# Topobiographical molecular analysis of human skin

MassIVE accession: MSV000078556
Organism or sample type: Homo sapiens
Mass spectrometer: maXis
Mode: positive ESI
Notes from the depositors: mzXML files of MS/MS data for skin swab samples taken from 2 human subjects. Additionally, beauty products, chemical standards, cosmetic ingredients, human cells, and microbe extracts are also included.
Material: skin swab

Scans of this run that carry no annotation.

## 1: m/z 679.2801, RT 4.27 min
small, <8%:
445.789,677.223,677.378,233.040,246.146,249.144,310.076,327.040,354.952,411.208,109.063,174.088,185.120,229.121,259.025,424.313,127.086,129.067,204.120,296.168,409.267,449.267,572.308,593.151,648.341,651.311
medium, 8-33%:
337.104,366.136,338.112,367.145,337.161,99.051,191.040,556.841,331.188
large, >33%:
365.136

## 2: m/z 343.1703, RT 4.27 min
small, <8%:
233.185,151.111,151.068,296.220,123.074,267.156,251.198,145.100,151.017,247.080,324.142,121.100,159.030,209.041,209.150,281.178,316.145,337.138,149.132,215.177,227.061,252.207,269.089,277.171,339.134,107.081,130.082,214.131,220.101,254.178,280.231
medium, 8-33%:
164.077,308.225,326.229
large, >33%:
163.075,105.033

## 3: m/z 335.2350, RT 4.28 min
medium, 8-33%:
135.044,148.960,105.081,150.064,163.072,304.111,217.106,249.106,274.064,172.110,207.139,177.123,279.234,315.180,193.140,243.211,301.099,105.035,335.233
large, >33%:
333.200,149.058

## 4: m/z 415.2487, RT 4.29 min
small, <8%:
110.104,147.115,155.083,223.177,364.261,236.131,296.155,382.244,97.100,126.097,138.921,169.132,256.137,339.176,361.322,379.245,380.246,392.189
medium, 8-33%:
189.114,228.132,125.096,95.087,381.261,131.084,235.127,396.303,293.049,105.074,143.112,386.153,168.109,163.074,269.222
large, >33%:
227.128,397.221,171.101

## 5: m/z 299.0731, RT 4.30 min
medium, 8-33%:
203.000,249.984,193.115,284.023,250.027,223.024,248.986,105.036,109.103,118.075,239.101,257.247,194.094,270.123,280.265,145.100,177.131,210.992,251.989,267.148,134.129,189.168,207.031,216.129,97.100,243.177,275.262,139.052,158.083
large, >33%:
281.049,266.999,282.054,191.001,283.050,225.044,209.011

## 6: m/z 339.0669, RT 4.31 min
small, <8%:
211.093,318.209,337.206,337.169,95.073,237.144,177.131,270.997,280.105,236.083,282.139,292.158,303.051,125.094,137.064,167.072,189.110,128.064,201.075,133.069,135.121,145.105,225.028,226.025,300.059,316.056,110.075,183.143,231.157,267.161,121.038,124.082,133.099,193.162,202.103
large, >33%:
337.105

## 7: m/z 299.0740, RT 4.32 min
small, <8%:
257.157,210.986,163.079,284.314,283.148,96.945,123.116,134.065,119.083,168.956,183.105,202.075,223.027,225.044,209.119,239.237,121.062,248.986,274.122,276.097,169.083,229.003
medium, 8-33%:
281.051,133.065,108.053,257.247,283.052,203.007,227.020,210.017,191.002,205.017,258.250,267.000,282.052
large, >33%:
107.049

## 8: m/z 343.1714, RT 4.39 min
small, <8%:
251.175,343.170,122.101,282.022,151.076,193.161,268.191,295.115,106.036,161.062,175.152,244.114,293.212,299.060,305.263,149.096,262.090,291.186,187.149,291.238,308.195,125.063,125.092,221.116,307.191
medium, 8-33%:
164.078,249.185,267.193,105.068,189.109,200.132,211.126,204.183,341.277
large, >33%:
163.075,105.034

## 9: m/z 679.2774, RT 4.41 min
small, <8%:
269.121,305.076,307.156,309.086,319.110,93.070,97.063,121.099,159.122,543.240,579.819,621.703,671.317,75.894,119.089,147.116,244.073,455.250,473.951,511.767
medium, 8-33%:
349.203,338.109,351.207,251.159,366.191,460.175,364.728,143.106,348.168,432.953,147.078,252.077,369.192
large, >33%:
365.134,337.107,366.140

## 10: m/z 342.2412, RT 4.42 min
small, <8%:
147.111,267.196,171.102,268.191,325.202,269.196,213.166,125.096,175.150,231.174,228.123,243.046,250.185,121.102,182.115,227.096,215.179,229.130,243.108,251.186,274.095,325.127,187.098,201.162,210.113,211.124,267.005,287.187,203.181,232.170
medium, 8-33%:
249.186,164.078,324.221,189.112
large, >33%:
163.075,105.034

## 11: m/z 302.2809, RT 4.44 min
small, <8%:
237.238,234.216,264.230,250.227,284.259,257.112,221.227,109.101,113.054,164.081,255.252,112.078,123.117,224.104,236.266,277.284,120.084,129.057,199.123,249.153,259.034,265.237,285.263,163.074,189.116,200.201,267.202,273.154,111.116,144.112
medium, 8-33%:
267.252,236.236,249.220,183.172,248.234
large, >33%:
266.247

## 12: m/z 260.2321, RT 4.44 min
medium, 8-33%:
189.061,217.015,107.091,193.123,113.059,125.096,137.129,146.134,179.145,258.082,223.087,251.121,109.103,201.188,247.027,226.037,242.209
large, >33%:
106.085,199.169

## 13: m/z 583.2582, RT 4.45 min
large, >33%:
580.348,581.346,155.100,177.115,406.741,225.102,148.124,311.025,140.053,199.123,117.073,133.086,225.837,495.300,581.256,105.069,168.107,304.170,376.196,529.321,124.082,160.127,125.079,178.061,236.089,243.145,244.157,245.043,256.873,315.202,391.245,434.182,482.298,527.353,129.066,214.879

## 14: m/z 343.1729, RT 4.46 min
small, <8%:
91.055,304.153,269.201,156.978,297.209,317.270,93.070,121.099,161.135,223.031,262.151,335.155,341.267,138.104,200.087,209.162,243.173,341.142,112.991,139.078,183.116,197.125,306.178,144.084,215.174,231.090,260.836,287.160,305.166,315.142,326.237
medium, 8-33%:
164.080,309.209,251.205
large, >33%:
163.076,105.033

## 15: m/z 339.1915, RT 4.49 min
small, <8%:
337.199,131.052,184.091,237.116,302.176,143.110,239.129,257.252,286.231,105.071,106.037,109.066,119.052,163.077,336.190,141.090,245.065,245.822,246.072,149.057,171.066,213.189,217.074,288.017,299.163,337.160,113.065
large, >33%:
337.105

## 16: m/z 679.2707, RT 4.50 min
small, <8%:
361.156,259.150,339.109,517.242,668.904,167.093,339.162,370.714,119.086,133.083,155.098,352.207,457.272,521.302,129.073,410.189,237.147,401.183,463.320,505.186,526.289,570.650,111.095,199.160,215.060,250.121,309.167,536.155,641.344,143.094
medium, 8-33%:
261.109,338.110,367.145
large, >33%:
365.135,366.140,337.103

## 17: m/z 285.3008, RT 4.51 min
small, <8%:
264.106,107.088,200.171,263.099,115.076,205.119,206.202,216.094,117.090,240.083,265.207,108.999,185.034,251.141,267.057,110.025,131.104,212.183,230.230,243.105,249.177,110.104,202.188,243.078,247.080,245.053,283.084,268.194,231.090
medium, 8-33%:
241.232,175.107
large, >33%:
240.233

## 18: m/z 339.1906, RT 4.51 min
small, <8%:
159.010,189.048,161.143,198.109,225.100,236.994,141.116,177.086,195.115,284.690,97.063,176.095,307.184,322.183,337.197,154.999,167.070,210.097,219.165,237.153,280.022,288.041,289.162,295.225,337.254,95.050,155.138,217.132,249.219,279.195,291.174,313.098
large, >33%:
337.104

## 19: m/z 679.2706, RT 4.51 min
small, <8%:
334.864,463.021,412.988,131.987,559.849,583.349,611.351,107.048,255.152,446.196,516.280,338.110,365.196,590.854,145.064,495.345,160.974,305.187,345.162,355.140,365.960,539.110,554.803,572.133,637.528,191.037,270.143,309.076,439.181,525.263
medium, 8-33%:
677.385,335.181,366.138,676.351
large, >33%:
365.137,337.105

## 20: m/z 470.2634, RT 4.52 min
large, >33%:
261.111,204.979,397.246,260.089,211.090,214.178,342.147,132.973,197.005,303.194,328.128,265.178,299.153,307.223,333.211,456.235,151.074,330.903,467.184,468.208,149.093,162.068,163.107,171.097,315.138,348.157,229.064,243.081,244.953,279.115,405.167,452.300,467.261,183.101

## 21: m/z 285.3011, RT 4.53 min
small, <8%:
197.014,184.178,242.252,181.123,194.130,105.070,213.160,251.194,263.111,106.086,139.114,161.130,259.147,260.050,125.099,225.147,226.100,262.058,283.154,167.141,189.039,214.175,273.128,167.098,246.122,247.237,251.169,283.025
medium, 8-33%:
241.235
large, >33%:
240.232

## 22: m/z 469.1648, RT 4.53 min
medium, 8-33%:
261.115
large, >33%:
466.255,467.251,133.088,331.199,445.239,226.004,167.069,233.077,277.079,375.060,122.108,189.129,213.149,265.128,293.169,433.247,153.121,191.112,351.217,96.998,151.110,454.283,234.077,109.101,260.073,348.120,382.241,421.239,435.277

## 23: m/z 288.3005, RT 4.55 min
medium, 8-33%:
240.232,107.092,105.072,200.132,255.088,257.156,271.203,109.028,153.052,188.081,238.109,177.166,226.106,272.101,191.177,106.086,215.130,183.062,265.092,286.167,122.928
large, >33%:
286.293,241.235,113.063,214.093

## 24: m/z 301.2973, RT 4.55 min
small, <8%:
163.069,140.112,247.168,200.132,285.307,234.086,242.043,283.058,113.060,155.106,285.153,219.206,242.099,297.134,241.131,254.257,283.165,286.221,299.060,242.248
medium, 8-33%:
241.237
large, >33%:
240.232

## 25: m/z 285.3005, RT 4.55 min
small, <8%:
104.062,139.076,139.111,191.183,193.038,209.136,229.217,278.122,91.053,137.102,149.130,110.102,135.118,195.879
medium, 8-33%:
106.083,200.126,274.112,111.045,107.083,269.177,283.157,211.139,267.196
large, >33%:
240.231,241.235

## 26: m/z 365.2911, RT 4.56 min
medium, 8-33%:
243.098,263.220,173.064,129.072,349.241,221.123,341.165,113.059,175.110,179.145,308.273,311.973,362.762,99.047,181.072,221.043,261.154,275.201,230.196,234.174,252.125,315.075,143.022,189.110,245.053,250.115,267.171,303.245,310.206,137.081,252.099,280.225
large, >33%:
262.214,307.271,240.231,126.051

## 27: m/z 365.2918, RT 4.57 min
medium, 8-33%:
129.061,221.141,334.111,105.073,202.083,239.160,240.230,272.107,276.193,351.656,125.101,201.163,327.192,125.059,127.041,133.088,308.272,350.223,184.005,219.194,193.126,363.201,341.084,243.099
large, >33%:
307.271,262.211,343.653,126.053

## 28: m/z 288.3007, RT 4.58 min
medium, 8-33%:
189.132,238.226,253.179,102.925,179.036,184.073,251.125,255.718,265.124,124.122,192.999,220.054,245.053,120.909,155.968,164.112,242.238,243.093,256.128,270.277,127.007,151.112,169.159,244.092,245.106,249.144,250.033
large, >33%:
286.292,241.237,106.085,272.258,254.246,240.231,273.204,104.080,251.204

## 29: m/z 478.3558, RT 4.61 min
medium, 8-33%:
119.084,298.271,199.151,101.054,158.088,321.199,105.073,293.182,441.300,476.339,177.131,384.935,262.109,445.340,141.111,192.113,231.169,245.215,282.142,362.215,411.248,149.033,237.037,261.193,392.158,458.152,460.328,139.071,188.105,211.070,345.210,355.177,407.062,421.218
large, >33%:
316.285,317.289

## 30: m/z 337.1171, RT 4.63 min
small, <8%:
295.223
medium, 8-33%:
123.079,317.215,225.174,150.063,166.954,246.187,298.149,228.120,331.228,149.059,161.136,167.108,179.140,139.111,141.116,175.036,189.165,209.162,313.119,93.070,294.020,208.128,258.127,301.189,311.048,311.187
large, >33%:
335.218

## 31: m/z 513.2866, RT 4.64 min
large, >33%:
143.107,261.105,131.091,295.232,511.277,209.153,121.040,267.164,423.302,190.057,204.970,127.074,223.144,249.094,287.140,309.163,319.192,379.239,380.838,457.395,461.371,463.299,495.280,135.081,172.006,247.152,308.195,323.226,460.274,478.285,117.066,147.116,155.103,167.103,204.132,217.150

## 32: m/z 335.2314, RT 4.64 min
large, >33%:
149.061,150.064,197.002,249.078,333.205,235.091,289.192,165.094,223.073,93.072,218.156,257.160,316.267,319.246,331.222,105.036,116.070,132.080,151.064,175.115,243.105,287.022,317.207,127.068,165.125,192.888,194.075,225.112,233.221,273.224,288.108,299.194,317.281

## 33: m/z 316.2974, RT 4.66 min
small, <8%:
150.063,168.114,219.111,268.267,281.194,281.272,250.259,269.056,314.189,135.116,309.159,155.110,235.164,282.262,106.035,107.039
medium, 8-33%:
105.032,280.261,263.201,279.189,305.149
large, >33%:
149.060

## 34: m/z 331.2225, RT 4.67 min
small, <8%:
171.101,309.065,321.145,104.979,106.037,235.109,109.103,125.098,131.061,201.112,275.199,316.297,171.017,175.984,196.997,294.214,295.194,296.227,141.097,167.104,239.147,251.125,282.072,307.076,148.996,234.055,280.205,143.113,152.961,157.085,194.983
medium, 8-33%:
105.033,189.112,150.063,279.194
large, >33%:
149.059

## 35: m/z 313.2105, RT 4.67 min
small, <8%:
181.128,231.081,239.110,251.166,253.253,271.262,151.112,188.026,255.063,285.062,106.041,125.092,139.045,229.072,277.211,283.188,289.077,280.202
medium, 8-33%:
279.196,105.033,171.101,295.189,153.086,150.061,283.101,295.227,311.216,147.083,177.165,193.032,237.113,280.257,301.164,143.110,225.085
large, >33%:
149.060

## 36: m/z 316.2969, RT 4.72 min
small, <8%:
150.063,248.233,109.099,105.068,120.082,99.063,215.223,221.230,247.124,281.135,109.064,110.106,149.132,238.217,284.103,300.096,114.104,123.117,125.999,129.088,136.075,178.922,261.119,183.079,199.081,217.203,263.239,268.072
medium, 8-33%:
281.267,105.034,298.273,250.251,299.275,262.252
large, >33%:
280.263,149.059

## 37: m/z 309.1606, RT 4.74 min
medium, 8-33%:
102.046,179.075,119.047,215.107,105.071,163.076,291.196,191.107,147.083,291.144,202.079,307.188,216.113,108.049,149.059,189.093,131.048,173.059
large, >33%:
277.121,235.076,162.067,137.059,161.060,133.065,267.101,115.054,107.048,147.042,207.083,255.100,229.084,185.093,249.129,268.106,278.129,165.071

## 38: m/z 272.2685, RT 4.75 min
small, <8%:
109.100,210.089,270.280,91.057,100.073,135.116,191.984,224.236,239.166,123.052,183.176,188.179,213.169,226.067,155.110,169.924,225.238,253.180,255.123,151.109,181.016,216.111,256.198,121.103,256.254
medium, 8-33%:
255.252,237.186,149.064,236.239,178.999,237.248
large, >33%:
254.249

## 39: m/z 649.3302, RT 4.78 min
small, <8%:
101.060,124.999,342.202,378.731,587.244,113.057,267.035,595.303,645.928,125.101
medium, 8-33%:
156.077,307.185,217.103,365.140,111.041,338.107,99.043,121.101,266.171,345.199,505.043,129.091,647.362,161.105,171.113,177.126,305.147,305.182,306.150,323.184,337.218,431.254,288.169,447.162
large, >33%:
337.103,155.069

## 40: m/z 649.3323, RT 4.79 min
medium, 8-33%:
335.218,338.104,647.371,365.134,173.087,131.085,149.067,155.071,248.059,335.308,195.065,199.093,319.185,195.115,222.159,266.142,344.988,388.168,505.235,617.427,132.085,252.156,307.128,417.209,117.075,366.145,488.228,527.245,288.287,337.240,353.224,367.235,395.067,405.010,490.723
large, >33%:
337.105
